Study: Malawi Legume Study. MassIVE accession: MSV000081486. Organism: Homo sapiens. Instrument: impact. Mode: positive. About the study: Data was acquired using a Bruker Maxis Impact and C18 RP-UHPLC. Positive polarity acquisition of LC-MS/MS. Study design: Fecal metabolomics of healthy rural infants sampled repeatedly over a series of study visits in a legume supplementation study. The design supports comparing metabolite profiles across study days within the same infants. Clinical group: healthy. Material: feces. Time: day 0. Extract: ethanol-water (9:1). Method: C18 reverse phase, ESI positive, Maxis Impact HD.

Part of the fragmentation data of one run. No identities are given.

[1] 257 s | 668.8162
- High (> 50 %): 221.138,177.111,155.101,133.085,89.058
- Mid (15–50 %): 287.172,265.163,243.152,188.102,168.110,166.089,146.091,144.077,131.069,124.080,117.089,102.066,87.044
- Low (≤ 15 %): 608.398,459.294,316.864,267.177,250.816,237.133,219.110,199.127,190.125,80.053

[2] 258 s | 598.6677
- High (> 50 %): 177.111,133.086,89.059
- Mid (15–50 %): 254.146,232.130,221.138,210.118,188.102,166.088,146.094,144.076,124.079
- Low (≤ 15 %): 596.288,481.253,437.232,393.213,286.165,285.138,265.142,243.150,240.110,235.795,233.072,219.110,212.129,102.066,87.042,80.054

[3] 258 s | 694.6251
- High (> 50 %): 177.112,133.085,89.058
- Mid (15–50 %): 221.139,199.125,168.109,155.096,146.093,124.081,102.066,80.054
- Low (≤ 15 %): 283.176,265.165,254.148,244.166,243.152,234.143,212.135,190.121,188.096,178.115,166.089,161.116,144.078,134.087,131.067,117.094,87.042

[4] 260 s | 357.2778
- High (> 50 %): 357.275
- Mid (15–50 %): 355.280,135.113
- Low (≤ 15 %): 355.138,339.183,316.162,310.040,303.177,298.897,292.945,268.152,258.026,257.203,253.124,244.173,229.160,208.130,201.157,175.077,167.105,149.125,147.113,145.100,133.099,121.099,109.099,85.027,81.071

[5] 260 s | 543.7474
- High (> 50 %): 133.083,124.079,89.058,80.053
- Mid (15–50 %): 221.136,210.118,199.125,188.100,177.111,168.105,166.089,155.097,146.093,144.076,102.065,87.042
- Low (≤ 15 %): 309.189,292.909,277.092,254.133,243.149,240.110,219.117,212.133,207.783,193.112,134.088,117.087

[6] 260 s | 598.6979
- High (> 50 %): 177.111,133.084,89.058
- Mid (15–50 %): 146.091,124.079,102.066,87.042,80.054
- Low (≤ 15 %): 596.276,557.293,416.772,319.060,265.162,263.140,243.149,221.123,207.053,199.122,188.103,178.112,168.105,166.089,155.097,144.078,134.088,117.089,113.059,90.062

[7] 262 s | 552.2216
- High (> 50 %): 529.206,133.084,124.078,89.058
- Mid (15–50 %): 530.208,511.200,493.187,431.237,413.232,395.217,221.132,177.110,155.097,146.091,102.066,80.052
- Low (≤ 15 %): 512.205,449.254,432.246,414.229,232.130,199.123,188.103,168.107,166.089,144.077,111.071,87.040

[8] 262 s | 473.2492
- High (> 50 %): 357.272
- Mid (15–50 %): 358.279
- Low (≤ 15 %): 441.486,434.143,376.292,375.273,372.258,359.281,243.172,215.174,195.138,193.119,176.148,175.146,161.130,161.102,137.063,119.083,109.098

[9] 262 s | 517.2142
- High (> 50 %): 142.936
- Mid (15–50 %): 475.956,406.032,341.936,203.106,183.858,177.110,133.083
- Low (≤ 15 %): 515.297,515.029,514.312,482.199,471.259,435.259,372.080,358.066,357.192,309.167,287.096,282.949,237.007,232.032,224.105,161.076,160.948,158.024,148.057,140.064

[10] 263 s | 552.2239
- High (> 50 %): 529.204
- Mid (15–50 %): 530.205,511.194,493.189,431.246,413.230,395.222,221.134,177.108,133.084,89.057
- Low (≤ 15 %): 547.213,531.197,513.194,512.194,494.189,449.252,432.241,414.232,397.254,396.229,386.101,188.101,155.096,146.090,142.087,124.079,102.066

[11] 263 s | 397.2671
- High (> 50 %): 397.263
- Mid (15–50 %): 357.275
- Low (≤ 15 %): 395.210,395.099,385.020,356.982,351.138,341.009,339.695,330.946,329.215,302.188,291.980,288.926,279.109,275.155,270.165,263.205,249.934,246.952,232.833,219.174,197.010,195.132,177.090,123.114,115.955,95.083

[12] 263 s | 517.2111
- High (> 50 %): 517.210,142.936
- Mid (15–50 %): 188.100,177.110,133.084,124.075,89.059
- Low (≤ 15 %): 514.374,474.028,449.838,417.045,401.062,358.241,325.345,289.165,258.134,232.136,232.056,221.121,210.114,199.122,166.085,149.129,146.101,144.075,137.086,102.069,87.042

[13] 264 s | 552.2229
- High (> 50 %): 529.209
- Mid (15–50 %): 531.209,530.205,511.204,493.189,431.241,413.229,395.218,146.088,133.083,89.057
- Low (≤ 15 %): 552.227,547.215,512.201,494.191,432.250,414.231,397.225,357.275,320.335,221.133,219.115,210.119,177.112,166.083,149.133,124.079,80.054

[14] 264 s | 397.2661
- High (> 50 %): 397.267
- Low (≤ 15 %): 395.201,376.999,376.770,376.062,351.173,343.179,339.264,339.110,337.113,311.173,300.912,280.236,268.094,254.916,252.185,251.077,229.200,227.168,204.128,199.195,185.082,175.978,175.142,157.101,133.024,122.064,117.092

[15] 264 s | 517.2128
- High (> 50 %): 517.215,142.937
- Mid (15–50 %): 133.083
- Low (≤ 15 %): 515.354,515.153,469.180,397.275,373.980,356.400,341.167,338.173,321.016,305.044,251.085,250.934,221.135,218.098,192.098,177.053,160.951,155.093,146.093,144.075,134.091,124.078,117.089,102.063,89.057

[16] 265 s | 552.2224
- High (> 50 %): 529.205
- Mid (15–50 %): 530.207,511.200,413.230,395.224
- Low (≤ 15 %): 547.220,531.210,512.188,493.191,449.256,432.250,431.240,414.237,396.226,250.088,248.883,188.108,177.118,172.941,168.107,166.090,133.085,124.083,89.058

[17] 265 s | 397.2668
- High (> 50 %): 397.264
- Mid (15–50 %): 395.224
- Low (≤ 15 %): 389.977,376.003,366.994,360.300,357.005,351.666,341.282,331.095,298.109,289.160,288.928,282.020,274.117,269.923,263.094,256.215,254.033,250.932,247.155,246.994,227.918,225.030,219.149,219.116,187.144,175.155

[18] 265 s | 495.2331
- High (> 50 %): 397.268
- Mid (15–50 %): 399.274,398.271
- Low (≤ 15 %): 488.261,437.173,417.283,409.181,398.184,398.067,396.070,385.828,348.951,339.274,311.259,303.024,271.196,259.142,217.959,189.152,186.087,184.074,179.000,175.142,170.086,146.089,124.074,121.096,76.037

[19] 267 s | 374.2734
- High (> 50 %): 355.260
- Mid (15–50 %): 374.270,357.272,356.264,337.245,173.130,161.128
- Low (≤ 15 %): 372.230,358.275,354.689,348.997,255.211,213.167,201.153,195.137,171.115,160.119,159.114,157.098,149.128,147.115,135.113,119.085,109.098,107.083,101.058,95.084,81.070

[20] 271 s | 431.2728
- High (> 50 %): 431.270
- Mid (15–50 %): 429.257
- Low (≤ 15 %): 429.716,429.200,428.299,413.222,374.275,364.809,363.310,357.262,347.159,343.119,332.124,322.123,321.919,309.168,275.130,262.932,262.293,255.090,249.086,187.157,186.017,163.983,131.088,123.927,121.021,111.040

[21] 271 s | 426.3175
- High (> 50 %): 373.271,355.260
- Mid (15–50 %): 374.269,356.266
- Low (≤ 15 %): 426.316,411.221,357.265,273.183,254.202,245.154,239.174,233.153,227.173,199.147,185.129,181.122,169.100,159.117,157.101,147.116,145.100,135.116

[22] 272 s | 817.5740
- High (> 50 %): 373.270,355.260
- Mid (15–50 %): 817.575,374.273,356.263
- Low (≤ 15 %): 799.565,337.249,245.151,213.162

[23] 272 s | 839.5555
- High (> 50 %): 431.273
- Mid (15–50 %): 839.555,432.276
- Low (≤ 15 %): 632.406,449.283,433.279,374.274,373.270,356.264,355.260

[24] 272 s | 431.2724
- High (> 50 %): 431.272
- Low (≤ 15 %): 429.225,419.764,413.223,412.220,411.218,410.753,394.214,393.210,377.240,374.278,373.264,357.265,356.262,355.259,337.247,255.207,246.155,245.153,239.176,213.162,185.126,173.129,159.117,147.116,145.098,119.084

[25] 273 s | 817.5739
- High (> 50 %): 373.270,355.260
- Mid (15–50 %): 817.574,374.274,356.263
- Low (≤ 15 %): 800.566,799.563,391.280,213.162

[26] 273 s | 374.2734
- High (> 50 %): 355.260
- Mid (15–50 %): 356.263
- Low (≤ 15 %): 374.273,337.249,254.201,245.151,239.177,227.177,213.161,199.146,159.115,145.100

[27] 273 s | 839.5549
- High (> 50 %): 431.273
- Mid (15–50 %): 839.555,432.276
- Low (≤ 15 %): 632.407,449.283,433.278,374.274,373.271,356.264,355.260

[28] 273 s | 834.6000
- High (> 50 %): 431.273,355.260
- Mid (15–50 %): 817.576,426.317,373.270,356.263
- Low (≤ 15 %): 818.577,632.908,632.406,465.247,449.284,432.276,427.320,391.282,374.274

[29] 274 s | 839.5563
- High (> 50 %): 431.273
- Mid (15–50 %): 839.557,432.277
- Low (≤ 15 %): 632.407,449.283,426.318,374.274,373.270,356.264,355.260

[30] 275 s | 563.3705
- High (> 50 %): 563.374
- Low (≤ 15 %): 561.290,544.334,543.218,532.230,525.711,515.219,489.188,449.234,448.255,447.248,437.231,431.269,431.132,428.195,420.143,409.189,393.268,377.220,268.880,255.129,239.184,236.113,221.134,221.007,191.175,168.111,159.116

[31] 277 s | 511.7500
- High (> 50 %): 500.746,500.241
- Mid (15–50 %): 501.244,425.101
- Low (≤ 15 %): 511.747,492.254,491.739,491.242,483.149,481.091,474.724,441.824,428.221,426.090,368.089,356.267,335.029,307.175,293.015,280.076,279.031,261.025,230.252,227.022,203.182,198.026,161.133,147.119

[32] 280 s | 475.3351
- High (> 50 %): 475.337
- Low (≤ 15 %): 472.304,456.389,431.250,431.064,428.176,407.340,405.136,378.935,376.155,357.264,356.756,344.135,337.250,329.137,294.957,271.153,247.207,243.112,228.127,213.158,156.062,153.050,140.062,135.025,128.961,95.083,85.027

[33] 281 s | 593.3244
- High (> 50 %): 303.169,180.101
- Mid (15–50 %): 593.325,591.308,468.244,343.159,304.176,301.155
- Low (≤ 15 %): 581.084,573.265,555.267,471.073,470.247,469.249,427.474,408.658,398.320,345.246,344.170,189.095,181.104,166.086,165.071,151.072,140.066,136.077,133.086,122.063

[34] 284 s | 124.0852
- High (> 50 %): 124.087
- Low (≤ 15 %): 122.087,83.084

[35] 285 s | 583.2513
- High (> 50 %): 583.259
- Mid (15–50 %): 299.129,298.129,297.126,297.109,196.105
- Low (≤ 15 %): 580.367,565.240,559.023,556.969,499.987,480.090,477.036,462.197,431.200,429.303,370.152,352.228,351.145,335.143,331.157,275.030,254.134,251.114,217.116,211.120,181.031,162.062

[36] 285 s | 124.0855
- High (> 50 %): 124.086
- Mid (15–50 %): 123.086
- Low (≤ 15 %): 124.065,124.033,123.114,123.053

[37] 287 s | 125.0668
- High (> 50 %): 120.985,108.044,84.957
- Mid (15–50 %): 111.995,83.059

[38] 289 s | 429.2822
- High (> 50 %): 429.282
- Low (≤ 15 %): 427.267,411.290,404.055,387.235,385.667,383.136,382.653,353.954,352.203,349.290,290.254,287.931,264.026,257.223,248.946,247.033,236.143,231.095,214.867,210.896,199.895,191.112,186.151,177.020,175.092,123.118,121.031

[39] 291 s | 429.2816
- High (> 50 %): 429.281
- Mid (15–50 %): 413.308
- Low (≤ 15 %): 414.310,412.444,411.296,393.282,389.915,382.002,376.848,349.923,329.043,319.223,303.198,282.232,263.223,254.195,229.157,223.145,215.184,201.160,184.104,168.042,155.082,145.101,142.064,133.043,123.041,88.002

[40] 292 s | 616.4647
- High (> 50 %): 616.458,540.006,245.936,233.178
- Mid (15–50 %): 576.179,558.011,477.987,476.006,455.992,413.979,393.966,383.333,331.946,291.221,289.945,288.943,287.942,285.955,274.934,247.927,246.918,244.923,243.941,232.916,208.923,195.038,175.130,117.092

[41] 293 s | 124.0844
- High (> 50 %): 124.087
- Low (≤ 15 %): 107.058,84.951

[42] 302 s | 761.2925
- High (> 50 %): 475.164,299.139
- Mid (15–50 %): 297.121
- Low (≤ 15 %): 736.054,585.263,584.257,583.249,532.829,514.230,506.948,476.184,464.216,439.124,437.192,405.273,383.993,362.107,331.176,301.085,300.007,299.030,272.145,271.125,241.134,240.128,239.116,198.120,86.097

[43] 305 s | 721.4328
- High (> 50 %): 437.194
- Mid (15–50 %): 438.199
- Low (≤ 15 %): 719.757,700.999,700.359,676.167,620.985,611.347,587.290,553.691,524.269,439.202,437.145,437.103,426.165,334.063,301.171,299.139,285.078,265.186,245.012,242.920,191.067,190.018,184.965,167.031,149.014,103.049

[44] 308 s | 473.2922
- High (> 50 %): 473.290
- Low (≤ 15 %): 471.186,470.319,455.044,439.169,429.081,414.257,413.264,408.144,399.247,391.034,389.853,387.090,386.925,355.763,354.930,353.171,337.101,277.029,269.964,261.023,250.932,249.129,234.195,204.183,167.082,123.086,85.026

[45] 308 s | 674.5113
- High (> 50 %): 674.512
- Mid (15–50 %): 655.357,614.269,592.162,541.244,533.743,521.423,517.845,508.581,473.098,465.327,415.009,414.949,383.896,329.065,312.073,291.222,240.100,228.805,211.028,203.009,188.107,175.139,159.104,147.045,124.078,117.093
- Low (≤ 15 %): 99.079

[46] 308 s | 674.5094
- High (> 50 %): 674.515
- Mid (15–50 %): 658.476,657.506,657.469,599.464,581.600,330.227,262.998,262.129,233.169,175.136,171.113,170.062,160.034
- Low (≤ 15 %): 671.388,629.146,598.480,588.630,574.726,568.047,537.082,448.968,447.896,358.939,242.145,239.117,147.045,118.096

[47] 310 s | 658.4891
- High (> 50 %): 175.134,117.092
- Mid (15–50 %): 367.263,233.171
- Low (≤ 15 %): 571.043,547.060,538.222,481.087,444.817,427.138,413.017,366.101,349.274,291.217,247.079,234.199,223.097,210.934,185.147,173.094,157.124,154.942,135.080,118.096,117.056,115.078,101.097,99.086

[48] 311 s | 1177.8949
- High (> 50 %): 357.282
- Mid (15–50 %): 786.603,785.599,358.285
- Low (≤ 15 %): 787.608,375.292

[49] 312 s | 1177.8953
- High (> 50 %): 357.282
- Mid (15–50 %): 786.603,785.599,358.285
- Low (≤ 15 %): 787.606,375.292

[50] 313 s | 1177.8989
- High (> 50 %): 357.283
- Mid (15–50 %): 786.601,785.598,358.285
- Low (≤ 15 %): 787.603,375.295

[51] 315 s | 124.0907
- High (> 50 %): 124.087
- Low (≤ 15 %): 116.971
